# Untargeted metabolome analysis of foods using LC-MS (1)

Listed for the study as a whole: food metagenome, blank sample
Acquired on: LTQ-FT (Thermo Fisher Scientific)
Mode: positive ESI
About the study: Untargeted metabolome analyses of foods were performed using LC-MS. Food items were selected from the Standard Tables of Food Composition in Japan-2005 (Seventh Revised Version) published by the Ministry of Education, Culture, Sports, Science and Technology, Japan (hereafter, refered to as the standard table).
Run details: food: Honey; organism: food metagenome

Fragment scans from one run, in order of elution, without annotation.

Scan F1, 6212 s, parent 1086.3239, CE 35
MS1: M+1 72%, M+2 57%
(428.9631;31)
(524.5008;32)
(591.5117;9)
(625.7189;17)
(654.2292;11)
(667.4619;11)
(841.6814;15)
(899.7229;42)
(938.6758;18)
(964.4110;19)
(993.6890;17)
(1016.0037;9)
(1022.7593;14)
(1036.6069;44)
(1037.5383;100)
(1040.4728;18)
(1051.4824;40)
(1067.6904;94)

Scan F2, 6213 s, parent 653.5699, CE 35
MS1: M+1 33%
(215.1837;15)
(231.0781;9)
(239.2599;10)
(263.3024;7)
(299.2646;15)
(325.3889;20)
(341.2929;35)
(357.1546;12)
(358.0330;8)
(361.2594;5)
(368.3538;10)
(372.4512;6)
(383.4735;63)
(389.2844;28)
(401.2314;10)
(420.9195;10)
(443.4520;14)
(445.6835;7)
(462.9429;7)
(537.6516;11)
(553.5002;12)
(583.4946;22)
(589.1577;29)
(595.4145;7)
(599.6172;17)
(603.5606;21)
(614.9149;14)
(635.5674;100)

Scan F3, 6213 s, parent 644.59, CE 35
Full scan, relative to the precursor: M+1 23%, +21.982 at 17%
(263.2580;17)
(287.2719;11)
(288.8537;9)
(292.9821;10)
(357.0384;9)
(370.6510;11)
(447.1044;15)
(458.7730;12)
(469.3441;7)
(492.6741;9)
(493.4429;11)
(506.3064;9)
(509.2057;14)
(515.7358;18)
(521.1066;10)
(523.2032;100)
(543.5832;13)
(545.6968;11)
(561.3863;10)
(570.1349;16)
(577.1013;23)
(591.2001;8)
(595.2125;27)
(602.0626;13)
(612.8691;46)
(626.3986;61)
(627.2461;95)
(627.9158;24)

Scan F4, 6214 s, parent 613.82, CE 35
(268.8885;14)
(270.2254;23)
(281.1165;8)
(288.2184;10)
(305.0117;9)
(346.1667;13)
(355.1376;9)
(356.2484;74)
(357.0834;88)
(358.0579;23)
(359.3115;7)
(375.1615;26)
(407.3613;8)
(420.4727;10)
(432.4674;13)
(445.8395;9)
(447.3375;9)
(479.0943;25)
(490.4908;10)
(492.1097;17)
(507.3924;9)
(550.3073;15)
(568.1885;21)
(576.9977;18)
(582.3249;30)
(583.4647;13)
(595.6451;36)
(596.4809;100)

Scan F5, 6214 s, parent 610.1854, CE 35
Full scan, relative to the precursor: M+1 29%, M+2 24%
(221.2635;20)
(238.8007;11)
(267.1093;8)
(268.0566;21)
(355.0951;100)
(356.1575;83)
(495.6766;4)
(522.2171;7)
(550.6443;8)
(555.5447;12)
(561.3297;15)
(562.6661;7)
(574.6668;14)
(578.1196;19)
(579.3612;8)
(592.9009;21)
(593.5713;15)

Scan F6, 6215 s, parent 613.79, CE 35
(233.7663;22)
(252.8573;14)
(269.0936;18)
(283.2878;39)
(286.9096;32)
(305.7142;17)
(314.0884;13)
(356.1282;100)
(357.2548;66)
(358.0207;55)
(358.9402;44)
(374.2711;16)
(375.0151;22)
(392.8051;21)
(402.4281;17)
(446.5367;22)
(470.1138;19)
(483.3528;26)
(494.5601;12)
(552.8478;23)
(559.5900;16)
(566.8412;38)
(577.4152;23)
(580.0073;14)
(582.3931;72)
(583.2319;39)
(595.2823;29)
(596.4811;48)

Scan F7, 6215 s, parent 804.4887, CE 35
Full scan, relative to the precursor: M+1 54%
(397.0624;5)
(401.7708;6)
(417.1112;7)
(478.2084;6)
(548.7233;8)
(567.1426;6)
(595.4484;12)
(655.4274;10)
(677.9727;9)
(683.0877;6)
(727.6567;4)
(739.3303;5)
(746.1135;5)
(759.3102;6)
(773.9451;4)
(786.4993;16)
(787.1876;100)

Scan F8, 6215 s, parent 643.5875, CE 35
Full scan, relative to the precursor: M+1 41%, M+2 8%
(224.9276;8)
(302.9365;6)
(357.1827;12)
(361.1528;5)
(374.6624;16)
(396.1982;11)
(397.2827;5)
(417.7682;6)
(439.7178;5)
(445.8391;6)
(477.3228;9)
(484.4116;7)
(485.2837;5)
(523.2321;100)
(547.4853;8)
(559.6021;6)
(563.9045;11)
(577.5889;21)
(582.5715;8)
(584.2673;5)
(595.1394;12)
(599.5981;8)
(603.2086;5)
(608.3275;9)
(609.6130;23)
(613.4296;14)
(626.0987;43)
(627.2689;95)

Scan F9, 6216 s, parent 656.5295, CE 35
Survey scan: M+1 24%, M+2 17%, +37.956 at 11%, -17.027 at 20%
(235.1867;11)
(237.0381;5)
(286.9582;10)
(300.7968;6)
(328.9105;9)
(385.3408;8)
(389.1061;34)
(402.4321;8)
(407.2095;11)
(432.9227;4)
(446.8372;9)
(447.4912;22)
(460.3964;12)
(475.5470;10)
(476.9548;5)
(490.4162;5)
(547.3964;8)
(551.6586;16)
(581.1477;5)
(607.0334;7)
(607.6625;7)
(611.1509;22)
(621.3930;9)
(625.1045;8)
(637.7300;7)
(638.6277;67)
(639.3958;100)

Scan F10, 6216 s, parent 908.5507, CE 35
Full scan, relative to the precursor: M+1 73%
(311.2334;11)
(323.1070;12)
(330.1907;5)
(461.0275;9)
(485.5782;4)
(655.4727;5)
(668.5544;5)
(681.1381;7)
(699.7551;6)
(701.4571;16)
(710.0005;9)
(726.1707;10)
(741.2142;5)
(787.2689;44)
(795.4230;7)
(803.2591;5)
(808.2322;8)
(812.7319;6)
(823.2082;7)
(841.7878;6)
(858.5465;25)
(864.7182;6)
(891.3887;100)

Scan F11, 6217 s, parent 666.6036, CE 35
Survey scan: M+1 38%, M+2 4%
(231.1055;7)
(311.9508;5)
(315.0522;13)
(316.8100;23)
(325.3694;13)
(377.3028;16)
(393.2960;8)
(498.9640;9)
(505.4597;27)
(537.9444;10)
(539.5164;32)
(547.3608;12)
(572.1486;23)
(609.2434;16)
(610.3329;28)
(624.2559;16)
(628.3345;12)
(630.7625;14)
(648.5294;100)
(649.3367;30)
(650.0882;16)

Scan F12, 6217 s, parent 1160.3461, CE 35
(988.7645;100)

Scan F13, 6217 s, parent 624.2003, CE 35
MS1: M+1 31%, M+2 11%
(311.8658;33)
(314.2504;23)
(335.3689;51)
(342.1519;17)
(376.4452;52)
(420.7924;46)
(423.4811;18)
(463.2988;10)
(534.5017;91)
(535.3240;12)
(565.6038;47)
(574.1198;44)
(575.1290;40)
(581.2236;100)
(587.2597;18)
(593.7900;18)
(607.4844;38)

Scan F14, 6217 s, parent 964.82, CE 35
(381.3264;60)
(425.2994;44)
(432.3901;37)
(641.6031;55)
(729.2667;21)
(802.6528;30)
(854.1719;22)
(876.5571;100)
(888.2950;18)
(907.5967;68)
(910.1736;27)
(915.0905;74)
(921.6262;52)

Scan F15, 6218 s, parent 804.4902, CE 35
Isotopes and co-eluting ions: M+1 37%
(301.1027;8)
(327.2218;7)
(329.1689;5)
(373.4571;6)
(463.1819;13)
(479.4286;4)
(509.2661;9)
(549.6127;8)
(593.4666;8)
(605.4259;4)
(610.9410;10)
(672.4165;7)
(683.1993;7)
(698.6511;9)
(701.1989;8)
(718.3110;6)
(720.7598;8)
(729.6666;10)
(743.9035;7)
(754.4091;7)
(760.4260;19)
(768.4445;7)
(770.1404;14)
(787.3742;100)

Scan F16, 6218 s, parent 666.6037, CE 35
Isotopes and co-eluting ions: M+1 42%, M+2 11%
(299.8472;36)
(398.7705;40)
(400.4205;23)
(411.1134;32)
(415.1708;22)
(468.6642;76)
(475.4716;41)
(543.6054;18)
(547.6904;28)
(553.7247;17)
(557.4664;28)
(563.7125;78)
(564.5044;66)
(581.5946;76)
(588.3088;40)
(591.4097;22)
(599.5488;48)
(605.6017;49)
(610.6317;23)
(611.2844;58)
(617.0889;78)
(627.9507;53)
(635.1394;74)
(635.8351;87)
(636.6634;35)
(639.0485;50)
(648.4604;94)
(649.7715;100)

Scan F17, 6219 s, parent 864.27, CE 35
(326.7316;5)
(329.1790;9)
(341.1648;9)
(355.0238;23)
(370.9805;16)
(429.0327;8)
(507.4187;6)
(518.0359;4)
(521.4741;7)
(548.8061;4)
(618.1000;5)
(699.6260;5)
(741.1411;5)
(743.2247;22)
(769.6407;5)
(778.6845;9)
(792.0913;14)
(796.8981;9)
(830.6252;4)
(832.0527;21)
(832.6608;6)
(847.0663;100)
(847.6691;16)

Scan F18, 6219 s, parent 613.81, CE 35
(244.0251;17)
(268.0667;19)
(269.0698;13)
(270.0578;23)
(271.2338;12)
(288.2919;11)
(297.2386;10)
(298.8279;12)
(355.2101;15)
(356.0857;30)
(357.1832;49)
(358.0911;87)
(358.9154;11)
(400.4116;17)
(408.3116;15)
(420.1059;13)
(463.1694;18)
(470.7220;19)
(479.2675;43)
(492.0201;15)
(499.2793;11)
(500.4837;12)
(534.2903;16)
(577.2753;18)
(582.1783;43)
(595.6372;100)
(596.3474;96)
(597.1296;11)

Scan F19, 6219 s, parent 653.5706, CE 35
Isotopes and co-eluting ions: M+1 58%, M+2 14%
(205.1027;23)
(219.2300;15)
(243.2243;42)
(296.3670;22)
(331.2708;18)
(341.1473;32)
(373.1798;20)
(383.4016;29)
(384.4220;63)
(389.8835;17)
(401.3313;44)
(402.2402;23)
(431.2708;28)
(442.1936;15)
(449.3022;30)
(457.3838;23)
(523.5029;24)
(545.5327;16)
(570.4378;70)
(582.5439;22)
(594.2059;22)
(599.4870;19)
(605.4498;65)
(618.9512;72)
(623.2137;74)
(626.2562;19)
(636.3475;41)
(637.2308;100)

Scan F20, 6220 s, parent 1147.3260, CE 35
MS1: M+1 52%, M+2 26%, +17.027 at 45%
(625.6843;56)
(648.3913;24)
(664.4891;15)
(775.5880;16)
(778.6077;71)
(965.4296;100)
(985.0674;32)
(990.9536;63)
(1016.0559;24)
(1060.8518;32)
(1087.3434;66)
(1097.4081;37)
(1129.2830;92)

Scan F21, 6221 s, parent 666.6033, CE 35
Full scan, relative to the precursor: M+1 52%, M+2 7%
(343.0148;12)
(371.3422;20)
(407.0767;13)
(435.5004;14)
(465.2665;12)
(475.5792;15)
(479.2289;13)
(506.7301;14)
(513.4260;21)
(541.3927;48)
(545.5453;19)
(553.6184;13)
(565.1931;29)
(581.2905;51)
(583.7392;14)
(590.1754;28)
(599.0427;13)
(603.4686;15)
(616.7990;47)
(617.6011;46)
(620.8646;26)
(623.4625;49)
(630.6562;13)
(638.2142;47)
(642.5126;24)
(647.7967;100)
(648.4137;57)
(649.9634;18)

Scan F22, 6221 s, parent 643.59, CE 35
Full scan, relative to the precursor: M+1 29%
(243.1468;6)
(265.1591;5)
(271.0557;20)
(279.2605;7)
(337.2237;8)
(344.0635;14)
(356.0842;33)
(371.7365;29)
(445.4708;10)
(449.0096;9)
(453.4770;6)
(469.2574;12)
(480.3759;18)
(495.0376;18)
(507.5718;12)
(511.9504;6)
(552.9861;6)
(554.7237;10)
(555.6498;6)
(576.6979;10)
(580.5263;21)
(589.3588;18)
(597.0455;13)
(608.7819;6)
(611.3621;28)
(612.4406;21)
(625.6925;100)
(626.3898;18)

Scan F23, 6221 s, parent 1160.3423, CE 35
(355.1452;100)

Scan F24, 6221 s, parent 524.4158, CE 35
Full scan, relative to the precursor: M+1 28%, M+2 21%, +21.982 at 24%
(215.2631;10)
(242.8958;8)
(358.8036;24)
(361.8854;8)
(394.3484;6)
(424.4608;13)
(430.6798;4)
(449.4691;6)
(479.3108;11)
(491.7139;9)
(493.1553;100)
(496.5118;13)
(506.2881;11)
(507.2059;71)
(507.8394;8)

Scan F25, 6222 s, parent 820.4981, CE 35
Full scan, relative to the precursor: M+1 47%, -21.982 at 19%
(215.9417;5)
(250.9863;12)
(265.1033;16)
(313.1695;4)
(326.1562;6)
(354.9620;7)
(373.8678;7)
(487.2093;4)
(523.3032;10)
(525.8241;9)
(591.4577;5)
(593.0972;18)
(595.0895;9)
(613.2242;10)
(631.4516;9)
(682.1913;4)
(699.2850;48)
(729.6086;6)
(747.3257;10)
(753.7228;7)
(763.0519;14)
(770.9608;4)
(788.4456;6)
(801.4193;24)
(803.3504;100)

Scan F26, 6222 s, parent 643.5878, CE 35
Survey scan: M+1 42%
(296.2265;9)
(372.1268;23)
(373.2926;14)
(376.0066;10)
(383.4155;9)
(386.6703;20)
(433.4341;11)
(444.4329;7)
(461.4084;8)
(463.0920;8)
(468.2753;14)
(477.3762;7)
(481.4744;14)
(507.9904;19)
(508.6636;8)
(510.2933;9)
(515.0137;8)
(547.7527;9)
(566.0501;9)
(566.9941;11)
(573.3974;11)
(576.6883;16)
(578.0168;11)
(594.2451;39)
(609.5226;12)
(612.2103;100)
(625.3782;54)
(626.2637;75)

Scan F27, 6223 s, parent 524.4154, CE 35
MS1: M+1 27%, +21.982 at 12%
(175.1592;5)
(197.0481;7)
(243.2199;10)
(287.1420;5)
(300.8853;17)
(341.2769;8)
(347.7430;7)
(359.0247;8)
(363.3391;20)
(428.8352;9)
(433.4923;5)
(439.8333;7)
(443.2764;4)
(453.3838;10)
(460.2833;5)
(476.7708;7)
(489.0224;9)
(493.1193;100)
(494.9947;9)
(496.3575;16)
(497.3721;4)
(506.4311;16)
(507.2781;42)

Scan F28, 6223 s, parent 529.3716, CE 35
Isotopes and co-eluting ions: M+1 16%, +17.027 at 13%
(209.1303;89)
(370.2963;38)
(426.4308;21)
(461.7808;34)
(465.3220;26)
(497.4221;38)
(511.1408;100)
(511.8495;37)

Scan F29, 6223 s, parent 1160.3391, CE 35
(414.8032;19)
(429.1907;35)
(623.7079;41)
(766.5336;10)
(823.7972;9)
(845.4744;30)
(856.6385;11)
(942.4905;33)
(980.7205;100)
(1016.6355;58)
(1047.2246;13)
(1125.7245;27)
(1142.1367;20)

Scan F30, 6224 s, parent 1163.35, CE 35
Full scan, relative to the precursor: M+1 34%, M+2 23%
(341.0793;57)
(485.9307;57)
(602.8354;94)
(1076.9595;99)
(1146.3940;100)

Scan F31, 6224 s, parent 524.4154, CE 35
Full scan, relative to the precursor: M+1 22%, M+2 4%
(221.2553;7)
(242.9653;28)
(301.2214;80)
(310.1345;15)
(338.3131;14)
(345.1873;5)
(359.1278;7)
(375.1064;4)
(437.3160;14)
(445.1738;18)
(449.4186;7)
(457.3991;4)
(463.4805;7)
(470.5609;4)
(475.4659;31)
(478.2565;4)
(489.0496;18)
(490.8397;41)
(493.3705;100)
(506.5729;54)
(507.3646;92)

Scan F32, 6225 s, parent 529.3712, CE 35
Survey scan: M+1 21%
(224.9741;65)
(349.2970;35)
(395.8881;22)
(398.4529;16)
(403.0407;34)
(468.5227;66)
(473.5293;88)
(494.1862;62)
(498.3674;25)
(511.2645;100)
(512.1742;77)

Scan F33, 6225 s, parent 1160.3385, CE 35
(325.8333;35)
(354.9907;77)
(355.8785;99)
(404.2650;80)
(414.9683;100)
(429.3018;98)
(457.4755;54)
(681.6964;20)
(760.4689;32)
(810.3853;27)
(824.3562;30)
(841.9731;40)
(905.9196;27)
(930.6337;27)
(976.0806;49)
(1051.3303;54)
(1072.8616;80)
(1081.6658;88)
(1086.4465;27)
(1096.8025;44)
(1100.6689;20)

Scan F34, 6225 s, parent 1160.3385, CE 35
(378.1700;21)
(429.3844;19)
(430.1627;58)
(446.2545;90)
(524.4570;100)
(620.1364;39)
(831.4823;45)
(872.3030;17)
(889.6985;99)
(955.6060;30)
(1012.6145;17)
(1014.8702;17)

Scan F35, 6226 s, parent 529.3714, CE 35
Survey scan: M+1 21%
(255.1252;13)
(287.3450;23)
(367.1786;31)
(398.0439;34)
(409.2341;34)
(435.3976;23)
(441.6591;41)
(464.1017;21)
(466.3397;40)
(469.4456;11)
(484.7623;65)
(501.3410;33)
(511.3218;100)

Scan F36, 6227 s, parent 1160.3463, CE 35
(348.0551;31)
(357.3557;28)
(370.8992;33)
(429.3318;33)
(444.7820;24)
(530.0496;45)
(541.6368;40)
(590.2745;46)
(735.6028;42)
(817.2404;73)
(834.6838;60)
(853.9438;46)
(941.3779;44)
(968.6948;40)
(980.9043;86)
(1022.6614;33)
(1032.6873;28)
(1076.8361;71)
(1085.7992;100)
(1098.8252;79)

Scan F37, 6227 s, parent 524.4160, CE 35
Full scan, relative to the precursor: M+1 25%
(222.9389;4)
(243.8701;12)
(274.8678;5)
(282.8348;21)
(296.2001;8)
(311.1441;9)
(345.2037;23)
(346.0718;5)
(405.1120;6)
(460.8585;13)
(462.0108;15)
(462.6786;17)
(471.3575;4)
(488.3089;10)
(489.5431;7)
(493.1725;13)
(494.4797;14)
(507.4603;100)
(508.3748;43)

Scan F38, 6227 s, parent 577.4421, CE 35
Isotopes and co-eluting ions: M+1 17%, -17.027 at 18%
(201.2121;10)
(294.1944;12)
(445.2127;42)
(459.3673;5)
(461.5472;11)
(475.1888;7)
(487.5196;9)
(528.6523;11)
(533.6273;9)
(559.4398;100)

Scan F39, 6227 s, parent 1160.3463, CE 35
(325.1942;51)
(414.9576;37)
(444.9796;14)
(548.3881;29)
(585.3511;44)
(591.1792;43)
(678.8770;35)
(878.2163;16)
(1031.4176;60)
(1071.1082;26)
(1111.0919;100)
(1125.7783;13)

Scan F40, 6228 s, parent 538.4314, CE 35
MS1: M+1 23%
(266.3141;5)
(281.2575;13)
(345.2341;100)
(403.4678;5)
(428.1466;6)
(507.4233;35)

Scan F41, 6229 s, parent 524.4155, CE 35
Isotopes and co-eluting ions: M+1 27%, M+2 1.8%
(213.0891;22)
(309.2408;37)
(346.1830;22)
(363.1444;46)
(419.3302;25)
(423.4897;41)
(437.2876;45)
(453.2614;9)
(479.9831;21)
(494.4312;100)
(506.4253;12)
(507.8145;39)

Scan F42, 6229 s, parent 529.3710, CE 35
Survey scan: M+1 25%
(169.0981;20)
(211.1068;30)
(306.1214;17)
(369.3835;29)
(372.0501;16)
(390.3614;7)
(393.1938;27)
(403.1821;41)
(407.9073;15)
(411.4529;17)
(439.2180;24)
(444.9073;20)
(454.5276;11)
(466.7729;16)
(471.5424;29)
(474.3955;7)
(475.7322;32)
(481.2960;100)
(485.4549;25)
(486.3845;8)
(488.4236;5)
(512.3547;86)
(513.1245;11)
(515.4902;6)

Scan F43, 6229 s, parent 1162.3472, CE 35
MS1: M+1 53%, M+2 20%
(428.9788;42)
(903.9473;100)
(1094.4202;87)

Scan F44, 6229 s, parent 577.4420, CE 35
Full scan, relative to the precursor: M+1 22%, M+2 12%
(271.2230;31)
(287.0411;25)
(292.3075;10)
(323.0562;9)
(341.2599;8)
(393.2437;11)
(400.2114;13)
(405.2141;26)
(423.3457;38)
(435.6985;12)
(461.8196;23)
(465.4347;14)
(474.0372;50)
(487.2136;6)
(488.3971;6)
(490.4749;74)
(505.4952;25)
(510.0338;19)
(516.5662;6)
(517.7540;11)
(518.4009;20)
(528.4678;32)
(541.3788;8)
(543.2803;11)
(545.2979;31)
(559.4165;100)
(560.4949;56)

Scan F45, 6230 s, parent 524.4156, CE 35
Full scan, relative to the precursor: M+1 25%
(200.9396;16)
(238.0541;7)
(242.8591;23)
(244.2151;38)
(265.2825;17)
(288.0892;14)
(302.1417;22)
(313.0765;26)
(345.3807;28)
(357.8564;30)
(414.4633;56)
(418.2446;21)
(419.3247;41)
(437.1714;12)
(451.3860;59)
(489.1489;36)
(492.0527;21)
(493.5145;17)
(494.3514;100)
(507.6199;52)

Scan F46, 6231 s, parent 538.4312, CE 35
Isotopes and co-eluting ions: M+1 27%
(177.1598;5)
(345.0229;100)
(427.2826;6)
(450.0681;5)
(471.3978;5)
(492.8929;7)
(502.4963;11)
(507.3020;25)
(520.7527;4)

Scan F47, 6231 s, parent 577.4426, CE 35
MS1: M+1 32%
(211.9002;20)
(325.7042;32)
(354.8580;13)
(384.2078;23)
(410.9616;23)
(441.4377;45)
(517.0135;13)
(533.5494;8)
(545.5385;14)
(558.3098;75)
(559.4780;100)

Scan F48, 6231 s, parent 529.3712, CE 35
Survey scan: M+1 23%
(225.0401;27)
(287.2407;43)
(348.2037;10)
(350.3469;47)
(359.0145;50)
(445.0292;55)
(456.4150;34)
(481.7299;56)
(485.0735;100)
(499.5834;20)
(512.2588;12)

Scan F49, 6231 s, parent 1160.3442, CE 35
(415.1260;53)
(511.1447;49)
(573.8501;30)
(577.6259;20)
(587.6257;26)
(715.5468;18)
(743.7057;16)
(769.1599;36)
(801.2885;46)
(950.7946;36)
(967.7787;10)
(1060.7977;69)
(1092.5760;32)
(1097.9092;47)
(1110.1534;64)
(1111.0592;71)
(1142.0786;100)

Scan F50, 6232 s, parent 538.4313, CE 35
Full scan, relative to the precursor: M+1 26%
(236.1275;5)
(287.7726;7)
(345.2052;100)
(446.9088;5)
(493.2574;7)
(507.2892;10)
(520.4734;5)

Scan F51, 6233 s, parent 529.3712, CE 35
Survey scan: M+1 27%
(191.1599;40)
(310.3080;12)
(328.0729;31)
(481.3847;100)
(494.5814;20)
